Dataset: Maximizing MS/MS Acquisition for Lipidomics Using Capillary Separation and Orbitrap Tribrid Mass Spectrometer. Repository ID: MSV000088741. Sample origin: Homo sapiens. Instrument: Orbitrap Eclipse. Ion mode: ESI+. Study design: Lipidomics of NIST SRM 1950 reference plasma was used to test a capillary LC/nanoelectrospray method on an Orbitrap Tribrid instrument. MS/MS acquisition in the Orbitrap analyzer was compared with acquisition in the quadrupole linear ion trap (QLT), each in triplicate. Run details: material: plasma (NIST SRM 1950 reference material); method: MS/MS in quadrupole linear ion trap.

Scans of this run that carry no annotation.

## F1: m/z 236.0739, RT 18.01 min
picco 44.943 int. 2.3
picco 55.925 int. 9.6
picco 56.930 int. 39.6
picco 57.995 int. 12.5
picco 58.928 int. 4.1
picco 77.032 int. 7.7
picco 95.056 int. 54.7
picco 96.129 int. 2.7
picco 101.121 int. 3.8
picco 102.096 int. 7.7
picco 104.040 int. 19.1
picco 105.077 int. 11.6
picco 107.080 int. 3.0
picco 108.051 int. 2.2
picco 121.024 int. 3.4
picco 124.013 int. 3.6
picco 133.044 int. 5.5
picco 140.953 int. 55.0
picco 148.142 int. 3.2
picco 162.129 int. 2.1
picco 171.141 int. 2.6
picco 177.175 int. 2.9
picco 179.112 int. 12.3
picco 180.197 int. 40.3
picco 192.108 int. 2.1
picco 194.116 int. 4.6
picco 219.045 int. 100.0
picco 221.119 int. 3.4

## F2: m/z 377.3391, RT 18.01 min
picco 56.955 int. 36.7
picco 67.006 int. 6.2
picco 68.974 int. 14.4
picco 70.985 int. 22.3
picco 81.041 int. 64.1
picco 85.038 int. 10.9
picco 89.007 int. 9.1
picco 95.012 int. 37.1
picco 109.146 int. 35.4
picco 111.115 int. 7.1
picco 121.018 int. 13.0
picco 123.148 int. 21.8
picco 133.057 int. 9.5
picco 135.114 int. 20.5
picco 137.167 int. 6.4
picco 143.145 int. 4.9
picco 148.990 int. 27.3
picco 151.025 int. 7.9
picco 163.161 int. 10.7
picco 191.156 int. 8.5
picco 193.059 int. 5.4
picco 203.135 int. 5.5
picco 289.262 int. 6.1
picco 293.139 int. 5.7
picco 321.098 int. 21.1
picco 335.218 int. 100.0
picco 341.381 int. 8.0
picco 359.313 int. 17.2

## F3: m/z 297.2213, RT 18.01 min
picco 54.968 int. 28.0
picco 57.010 int. 48.2
picco 67.074 int. 15.4
picco 69.029 int. 53.0
picco 70.975 int. 22.9
picco 81.073 int. 43.7
picco 83.055 int. 54.3
picco 85.083 int. 18.8
picco 93.059 int. 21.4
picco 95.132 int. 39.7
picco 97.053 int. 51.1
picco 107.091 int. 19.8
picco 109.142 int. 24.3
picco 111.131 int. 33.7
picco 121.101 int. 36.2
picco 123.063 int. 13.2
picco 125.128 int. 14.6
picco 133.062 int. 100.0
picco 135.148 int. 40.7
picco 149.059 int. 29.6
picco 163.074 int. 17.7
picco 177.146 int. 13.3
picco 225.120 int. 15.0
picco 226.982 int. 40.4
picco 241.115 int. 40.0
picco 247.241 int. 29.6
picco 265.199 int. 20.0
picco 297.218 int. 90.3

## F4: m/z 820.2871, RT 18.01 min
picco 69.900 int. 40.9
picco 82.998 int. 100.0
picco 84.086 int. 44.0
picco 98.073 int. 34.0
picco 108.947 int. 38.1
picco 137.103 int. 49.3
picco 140.083 int. 62.9
picco 154.105 int. 48.4
picco 162.096 int. 41.1
picco 168.114 int. 64.1
picco 182.092 int. 33.8
picco 184.073 int. 73.8
picco 194.203 int. 36.4
picco 208.124 int. 36.6
picco 210.209 int. 53.2
picco 211.267 int. 46.3
picco 225.125 int. 63.5
picco 238.148 int. 35.7
picco 240.169 int. 45.3
picco 253.109 int. 34.2
picco 256.170 int. 42.5
picco 263.295 int. 42.1
picco 264.229 int. 37.3
picco 308.320 int. 34.1
picco 325.269 int. 40.5
picco 449.418 int. 72.5
picco 747.212 int. 53.4
picco 798.669 int. 36.5

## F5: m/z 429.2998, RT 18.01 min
picco 57.014 int. 5.0
picco 71.075 int. 3.3
picco 73.063 int. 9.9
picco 91.047 int. 10.2
picco 98.968 int. 3.9
picco 119.153 int. 4.9
picco 121.135 int. 4.2
picco 133.079 int. 5.2
picco 139.091 int. 5.3
picco 140.103 int. 3.7
picco 149.011 int. 8.0
picco 164.875 int. 2.9
picco 166.986 int. 7.3
picco 185.044 int. 7.0
picco 185.964 int. 2.6
picco 187.054 int. 3.1
picco 203.168 int. 19.1
picco 204.218 int. 14.8
picco 205.155 int. 10.1
picco 233.208 int. 3.3
picco 299.213 int. 13.3
picco 311.314 int. 13.8
picco 317.215 int. 6.7
picco 341.029 int. 8.1
picco 355.252 int. 100.0
picco 359.011 int. 35.4
picco 373.213 int. 10.1
picco 411.298 int. 2.7

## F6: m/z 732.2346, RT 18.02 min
picco 66.906 int. 11.6
picco 68.891 int. 13.1
picco 81.103 int. 37.2
picco 81.963 int. 8.7
picco 82.953 int. 19.3
picco 95.091 int. 47.5
picco 96.990 int. 16.1
picco 98.037 int. 18.4
picco 102.057 int. 10.9
picco 109.120 int. 19.5
picco 110.124 int. 8.3
picco 123.051 int. 18.9
picco 135.003 int. 8.3
picco 152.108 int. 10.6
picco 184.030 int. 77.4
picco 211.168 int. 19.3
picco 236.161 int. 27.3
picco 237.256 int. 32.7
picco 254.222 int. 56.2
picco 255.188 int. 100.0
picco 317.079 int. 8.8
picco 333.684 int. 9.5
picco 360.982 int. 9.3
picco 485.388 int. 8.7
picco 509.799 int. 11.9
picco 551.403 int. 10.8
picco 574.964 int. 8.8
picco 715.528 int. 8.3

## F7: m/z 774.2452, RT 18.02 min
picco 95.100 int. 9.7
picco 135.093 int. 11.4
picco 184.179 int. 100.0
picco 184.885 int. 9.0
picco 220.936 int. 14.4
picco 223.164 int. 8.9
picco 225.237 int. 11.6
picco 239.087 int. 21.6
picco 240.962 int. 13.2
picco 252.206 int. 94.1
picco 278.091 int. 31.3
picco 295.019 int. 11.4
picco 296.209 int. 18.8
picco 299.046 int. 23.0
picco 300.266 int. 8.7
picco 314.237 int. 10.8
picco 341.413 int. 11.9
picco 424.731 int. 13.3
picco 466.875 int. 12.2
picco 481.943 int. 15.1
picco 482.873 int. 9.9
picco 508.903 int. 32.9
picco 512.734 int. 13.7
picco 536.072 int. 10.1
picco 541.001 int. 18.2
picco 576.980 int. 11.4
picco 603.983 int. 12.2
picco 713.909 int. 23.5

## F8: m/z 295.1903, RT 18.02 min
picco 56.988 int. 8.9
picco 72.941 int. 20.9
picco 85.056 int. 2.5
picco 91.082 int. 23.2
picco 95.067 int. 3.2
picco 97.068 int. 2.1
picco 109.070 int. 2.7
picco 123.095 int. 2.2
picco 133.097 int. 2.2
picco 221.170 int. 3.3
picco 225.059 int. 100.0
picco 227.086 int. 16.6
picco 228.925 int. 2.4
picco 239.245 int. 2.4
picco 277.198 int. 2.7

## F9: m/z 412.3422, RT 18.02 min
picco 81.030 int. 7.6
picco 84.057 int. 3.2
picco 85.095 int. 3.0
picco 100.102 int. 2.6
picco 102.049 int. 4.2
picco 109.112 int. 2.5
picco 123.114 int. 23.6
picco 144.953 int. 4.4
picco 155.984 int. 5.5
picco 174.055 int. 22.8
picco 184.144 int. 15.9
picco 202.119 int. 35.4
picco 228.066 int. 2.8
picco 282.078 int. 3.3
picco 283.291 int. 39.7
picco 284.151 int. 4.2
picco 311.980 int. 3.6
picco 312.309 int. 100.0
picco 324.159 int. 8.7
picco 325.242 int. 4.3
picco 325.991 int. 4.3
picco 333.211 int. 2.7
picco 340.338 int. 44.1
picco 341.200 int. 10.7
picco 356.185 int. 5.7
picco 366.234 int. 4.9
picco 376.247 int. 2.5
picco 394.222 int. 3.8

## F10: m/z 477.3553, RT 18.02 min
picco 73.019 int. 17.9
picco 91.064 int. 14.1
picco 117.061 int. 15.5
picco 149.002 int. 54.6
picco 150.009 int. 31.2
picco 165.052 int. 14.5
picco 167.018 int. 49.0
picco 167.963 int. 25.0
picco 221.077 int. 57.8
picco 222.030 int. 46.9
picco 225.018 int. 75.0
picco 225.999 int. 61.2
picco 226.984 int. 11.3
picco 239.073 int. 74.4
picco 240.021 int. 78.4
picco 281.088 int. 12.5
picco 295.027 int. 39.8
picco 296.151 int. 53.9
picco 299.011 int. 54.5
picco 299.993 int. 100.0
picco 314.023 int. 24.2
picco 356.145 int. 10.0
picco 369.160 int. 17.7
picco 370.068 int. 84.5
picco 382.309 int. 49.4
picco 417.320 int. 16.4
picco 441.293 int. 17.8
picco 459.424 int. 30.0

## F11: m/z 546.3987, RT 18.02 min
picco 74.000 int. 3.9
picco 83.082 int. 4.7
picco 86.039 int. 5.2
picco 87.090 int. 6.4
picco 94.878 int. 5.5
picco 104.096 int. 52.4
picco 105.135 int. 13.6
picco 109.030 int. 4.3
picco 119.025 int. 7.4
picco 123.010 int. 3.9
picco 133.130 int. 8.7
picco 146.904 int. 8.7
picco 158.955 int. 28.4
picco 159.945 int. 8.0
picco 164.938 int. 4.3
picco 184.069 int. 15.2
picco 410.264 int. 22.3
picco 411.157 int. 4.1
picco 417.938 int. 3.9
picco 418.362 int. 8.8
picco 473.339 int. 5.6
picco 474.356 int. 6.0
picco 487.322 int. 32.7
picco 488.283 int. 100.0
picco 488.841 int. 6.0
picco 491.185 int. 4.3
picco 511.450 int. 8.3
picco 529.427 int. 21.1

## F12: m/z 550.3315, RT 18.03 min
picco 73.007 int. 15.2
picco 149.002 int. 39.5
picco 150.947 int. 15.4
picco 167.020 int. 25.5
picco 184.038 int. 40.3
picco 221.038 int. 75.4
picco 222.068 int. 29.7
picco 223.125 int. 65.0
picco 224.963 int. 49.9
picco 226.996 int. 40.7
picco 239.083 int. 100.0
picco 240.035 int. 43.5
picco 241.165 int. 51.4
picco 295.068 int. 18.6
picco 297.269 int. 27.4
picco 299.158 int. 37.4
picco 300.248 int. 20.1
picco 301.079 int. 40.5
picco 314.145 int. 15.6
picco 315.135 int. 28.6
picco 316.240 int. 15.3
picco 355.004 int. 17.5
picco 369.109 int. 15.7
picco 371.117 int. 48.2
picco 383.671 int. 14.7
picco 492.300 int. 20.6
picco 493.287 int. 93.2
picco 534.499 int. 19.4

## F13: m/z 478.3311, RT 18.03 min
picco 86.031 int. 2.2
picco 133.065 int. 9.1
picco 149.087 int. 5.2
picco 151.059 int. 2.5
picco 165.045 int. 6.2
picco 167.035 int. 4.7
picco 168.970 int. 2.9
picco 177.022 int. 23.2
picco 184.021 int. 6.9
picco 221.086 int. 6.0
picco 222.056 int. 2.5
picco 223.083 int. 5.4
picco 225.054 int. 7.4
picco 226.009 int. 2.1
picco 227.039 int. 6.0
picco 239.035 int. 9.4
picco 241.109 int. 72.4
picco 283.051 int. 3.0
picco 295.087 int. 3.6
picco 297.207 int. 100.0
picco 299.043 int. 3.6
picco 301.108 int. 9.3
picco 325.227 int. 2.1
picco 337.216 int. 3.6
picco 371.243 int. 8.9

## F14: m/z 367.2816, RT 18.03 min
picco 56.977 int. 16.2
picco 59.059 int. 8.7
picco 69.005 int. 5.0
picco 71.068 int. 4.5
picco 81.021 int. 6.7
picco 84.121 int. 3.7
picco 85.059 int. 7.5
picco 93.130 int. 5.0
picco 95.052 int. 10.8
picco 97.107 int. 8.7
picco 108.939 int. 4.1
picco 110.075 int. 4.2
picco 111.106 int. 5.6
picco 123.070 int. 6.5
picco 128.096 int. 36.5
picco 129.104 int. 18.5
picco 137.079 int. 4.3
picco 197.062 int. 100.0
picco 225.940 int. 4.4
picco 244.016 int. 6.9
picco 255.064 int. 5.2
picco 283.227 int. 25.3
picco 284.284 int. 55.2
picco 293.179 int. 4.3
picco 307.262 int. 3.8
picco 311.194 int. 31.1
picco 339.225 int. 15.1
picco 349.311 int. 17.9

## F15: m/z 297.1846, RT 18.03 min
picco 54.983 int. 19.5
picco 56.979 int. 28.5
picco 69.019 int. 33.7
picco 70.979 int. 16.3
picco 72.999 int. 11.7
picco 81.055 int. 28.0
picco 83.045 int. 31.5
picco 85.068 int. 10.1
picco 91.082 int. 12.6
picco 93.028 int. 12.9
picco 95.049 int. 19.8
picco 107.129 int. 11.5
picco 109.114 int. 14.5
picco 111.121 int. 16.3
picco 121.125 int. 23.7
picco 133.068 int. 100.0
picco 135.148 int. 22.3
picco 149.078 int. 15.3
picco 163.118 int. 9.9
picco 225.084 int. 17.8
picco 226.006 int. 9.2
picco 226.981 int. 42.3
picco 241.103 int. 34.1
picco 247.211 int. 22.2
picco 265.216 int. 12.8
picco 279.159 int. 12.4
picco 281.027 int. 8.7
picco 282.996 int. 10.3

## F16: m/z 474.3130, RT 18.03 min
picco 60.039 int. 2.1
picco 67.042 int. 2.1
picco 81.025 int. 2.1
picco 95.001 int. 2.1
picco 102.026 int. 2.0
picco 118.970 int. 2.2
picco 186.988 int. 3.7
picco 201.078 int. 2.5
picco 245.243 int. 2.0
picco 306.082 int. 12.4
picco 313.258 int. 3.3
picco 325.322 int. 12.7
picco 327.357 int. 12.6
picco 361.099 int. 3.5
picco 362.242 int. 100.0
picco 417.263 int. 3.1
picco 418.289 int. 53.8
picco 439.432 int. 11.5

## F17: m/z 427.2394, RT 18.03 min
picco 57.021 int. 10.4
picco 71.063 int. 14.4
picco 81.086 int. 3.8
picco 97.095 int. 3.2
picco 139.164 int. 30.6
picco 149.067 int. 3.1
picco 167.026 int. 2.6
picco 185.085 int. 28.2
picco 203.086 int. 100.0
picco 203.869 int. 2.4

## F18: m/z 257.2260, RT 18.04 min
picco 54.931 int. 22.0
picco 57.050 int. 75.8
picco 69.025 int. 52.3
picco 70.980 int. 26.2
picco 80.983 int. 23.9
picco 83.038 int. 17.3
picco 95.056 int. 30.1
picco 103.013 int. 20.3
picco 105.088 int. 19.3
picco 108.022 int. 30.6
picco 109.057 int. 30.7
picco 119.112 int. 23.3
picco 121.106 int. 27.5
picco 122.942 int. 22.7
picco 131.064 int. 20.2
picco 132.998 int. 79.2
picco 135.125 int. 19.6
picco 136.004 int. 24.2
picco 145.125 int. 28.8
picco 147.026 int. 47.6
picco 159.141 int. 27.4
picco 161.112 int. 21.5
picco 173.003 int. 30.2
picco 174.999 int. 22.8
picco 187.139 int. 36.8
picco 201.161 int. 100.0
picco 215.155 int. 24.3
picco 239.073 int. 25.7

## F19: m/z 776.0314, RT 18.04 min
picco 125.995 int. 13.7
picco 236.266 int. 11.7
picco 252.221 int. 78.9
picco 298.226 int. 43.5
picco 356.750 int. 36.6
picco 384.810 int. 45.9
picco 399.658 int. 24.0
picco 426.792 int. 93.9
picco 441.787 int. 15.2
picco 442.237 int. 14.0
picco 467.796 int. 20.1
picco 468.955 int. 90.9
picco 473.033 int. 17.5
picco 483.875 int. 44.1
picco 495.858 int. 14.5
picco 510.581 int. 17.1
picco 510.961 int. 100.0
picco 514.776 int. 57.6
picco 515.626 int. 18.5
picco 521.799 int. 11.4
picco 526.845 int. 23.6
picco 542.846 int. 82.4
picco 553.015 int. 28.1
picco 578.039 int. 12.6
picco 578.850 int. 43.4
picco 591.829 int. 25.8
picco 605.981 int. 41.4
picco 715.980 int. 96.1

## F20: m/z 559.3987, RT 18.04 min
picco 69.055 int. 9.5
picco 70.991 int. 16.0
picco 81.091 int. 7.8
picco 83.042 int. 13.2
picco 85.093 int. 3.1
picco 95.018 int. 6.8
picco 97.031 int. 13.4
picco 107.101 int. 4.9
picco 109.027 int. 4.7
picco 121.000 int. 6.3
picco 123.100 int. 4.8
picco 133.106 int. 6.9
picco 137.089 int. 5.7
picco 147.055 int. 6.6
picco 148.916 int. 100.0
picco 161.024 int. 4.5
picco 163.039 int. 4.4
picco 165.137 int. 6.2
picco 167.011 int. 19.9
picco 245.075 int. 5.0
picco 263.145 int. 5.6
picco 299.056 int. 3.2
picco 429.204 int. 19.5
picco 447.045 int. 3.1
picco 447.402 int. 5.0
picco 485.271 int. 21.8
picco 523.560 int. 3.3
picco 541.318 int. 11.4

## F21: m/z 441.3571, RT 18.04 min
picco 71.001 int. 4.0
picco 80.996 int. 4.8
picco 83.043 int. 3.5
picco 93.001 int. 3.5
picco 95.083 int. 6.6
picco 96.975 int. 3.4
picco 99.051 int. 15.5
picco 111.072 int. 2.6
picco 119.033 int. 4.0
picco 121.131 int. 3.5
picco 127.114 int. 2.9
picco 135.065 int. 15.6
picco 139.002 int. 6.3
picco 153.057 int. 18.4
picco 159.020 int. 13.9
picco 163.086 int. 4.0
picco 181.058 int. 63.0
picco 199.055 int. 100.0
picco 203.101 int. 3.2
picco 265.241 int. 5.8
picco 329.156 int. 4.2
picco 341.342 int. 6.1
picco 351.936 int. 2.6
picco 352.260 int. 3.1
picco 381.332 int. 16.1
picco 385.178 int. 28.5
picco 395.269 int. 3.5
picco 423.360 int. 3.8

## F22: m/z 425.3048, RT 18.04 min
picco 57.016 int. 62.6
picco 66.964 int. 60.2
picco 69.026 int. 43.1
picco 71.022 int. 32.9
picco 81.064 int. 30.1
picco 82.966 int. 24.6
picco 85.085 int. 51.6
picco 95.062 int. 43.6
picco 97.029 int. 16.5
picco 99.039 int. 24.9
picco 109.113 int. 29.2
picco 111.096 int. 19.9
picco 113.018 int. 19.9
picco 121.119 int. 15.8
picco 123.131 int. 20.0
picco 139.009 int. 23.7
picco 149.121 int. 17.0
picco 151.098 int. 17.0
picco 203.154 int. 47.8
picco 257.020 int. 20.9
picco 271.165 int. 22.7
picco 283.117 int. 15.5
picco 313.201 int. 95.7
picco 325.247 int. 18.6
picco 341.198 int. 22.5
picco 369.307 int. 100.0
picco 389.261 int. 19.9
picco 407.347 int. 22.7

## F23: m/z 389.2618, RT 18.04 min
picco 57.024 int. 32.0
picco 81.062 int. 31.0
picco 84.956 int. 14.8
picco 95.035 int. 19.0
picco 97.108 int. 14.9
picco 102.058 int. 19.2
picco 111.075 int. 33.2
picco 123.118 int. 54.9
picco 129.051 int. 19.0
picco 147.146 int. 17.1
picco 148.918 int. 29.4
picco 150.987 int. 15.4
picco 163.992 int. 57.7
picco 165.019 int. 94.0
picco 193.175 int. 17.1
picco 202.145 int. 36.2
picco 216.139 int. 22.9
picco 222.965 int. 27.7
picco 227.045 int. 30.6
picco 241.130 int. 15.0
picco 261.211 int. 20.1
picco 277.055 int. 39.0
picco 283.263 int. 28.5
picco 287.277 int. 17.3
picco 298.981 int. 16.8
picco 315.045 int. 15.5
picco 333.109 int. 100.0
picco 371.272 int. 22.1

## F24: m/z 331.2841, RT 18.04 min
picco 54.998 int. 11.4
picco 56.960 int. 68.1
picco 68.976 int. 16.7
picco 71.001 int. 25.6
picco 81.029 int. 36.1
picco 83.094 int. 19.6
picco 85.092 int. 18.2
picco 91.051 int. 8.7
picco 95.016 int. 37.9
picco 97.023 int. 19.5
picco 98.946 int. 100.0
picco 107.067 int. 8.8
picco 108.117 int. 23.1
picco 117.000 int. 10.5
picco 121.144 int. 13.3
picco 123.079 int. 15.3
picco 147.030 int. 11.4
picco 148.978 int. 14.5
picco 161.035 int. 14.8
picco 163.175 int. 8.4
picco 175.080 int. 10.8
picco 191.171 int. 21.5
picco 247.129 int. 13.5
picco 257.226 int. 9.5
picco 271.182 int. 12.2
picco 275.082 int. 25.1
picco 295.323 int. 9.1
picco 313.310 int. 37.8

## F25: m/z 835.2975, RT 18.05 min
picco 71.063 int. 21.7
picco 73.031 int. 8.8
picco 79.054 int. 8.8
picco 81.074 int. 41.3
picco 83.025 int. 13.4
picco 93.079 int. 14.4
picco 95.048 int. 45.9
picco 98.997 int. 12.5
picco 100.996 int. 11.8
picco 123.126 int. 20.4
picco 136.984 int. 10.1
picco 140.953 int. 8.1
picco 163.153 int. 9.0
picco 184.131 int. 52.6
picco 241.228 int. 100.0
picco 279.095 int. 12.5
picco 285.094 int. 10.9
picco 296.051 int. 22.0
picco 298.859 int. 18.6
picco 306.334 int. 11.3
picco 315.230 int. 13.9
picco 355.044 int. 21.8
picco 356.017 int. 27.0
picco 449.261 int. 9.1
picco 487.151 int. 9.5
picco 784.319 int. 12.1
picco 793.390 int. 9.7
picco 817.187 int. 10.2

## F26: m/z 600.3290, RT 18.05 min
picco 61.937 int. 3.2
picco 315.377 int. 100.0

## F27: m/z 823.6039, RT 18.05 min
picco 81.083 int. 3.4
picco 84.079 int. 2.3
picco 183.980 int. 2.6
picco 202.132 int. 8.3
picco 283.287 int. 9.3
picco 284.183 int. 13.9
picco 324.186 int. 3.7
picco 340.369 int. 100.0
picco 366.332 int. 7.0
picco 402.133 int. 7.1
picco 623.557 int. 29.1
picco 705.600 int. 4.3
picco 823.612 int. 61.1

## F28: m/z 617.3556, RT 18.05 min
picco 85.040 int. 2.2
picco 315.350 int. 100.0
picco 315.961 int. 2.2
picco 455.411 int. 2.8
picco 600.470 int. 2.0
picco 601.399 int. 48.5

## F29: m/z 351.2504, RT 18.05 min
picco 56.971 int. 100.0
picco 59.078 int. 26.6
picco 67.018 int. 26.6
picco 69.023 int. 48.8
picco 71.009 int. 29.5
picco 81.009 int. 72.7
picco 83.025 int. 51.7
picco 92.995 int. 25.1
picco 95.026 int. 77.2
picco 96.994 int. 57.1
picco 101.058 int. 64.8
picco 102.009 int. 44.1
picco 109.110 int. 62.4
picco 111.100 int. 40.6
picco 123.134 int. 95.0
picco 126.951 int. 28.1
picco 135.069 int. 44.2
picco 137.037 int. 28.6
picco 143.139 int. 24.3
picco 193.083 int. 29.7
picco 202.189 int. 52.6
picco 228.088 int. 83.9
picco 239.049 int. 95.1
picco 295.036 int. 68.2
picco 295.356 int. 42.8
picco 315.214 int. 29.9
picco 333.096 int. 40.4
picco 334.689 int. 26.2

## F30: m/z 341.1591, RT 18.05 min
picco 54.991 int. 5.4
picco 56.967 int. 5.5
picco 71.007 int. 3.2
picco 72.984 int. 14.5
picco 81.033 int. 2.2
picco 83.024 int. 2.3
picco 85.070 int. 4.6
picco 91.037 int. 12.8
picco 95.108 int. 2.4
picco 99.051 int. 35.0
picco 102.118 int. 45.5
picco 103.016 int. 15.6
picco 116.983 int. 2.9
picco 283.327 int. 19.0
picco 284.308 int. 100.0
picco 285.115 int. 3.9
picco 324.981 int. 5.2
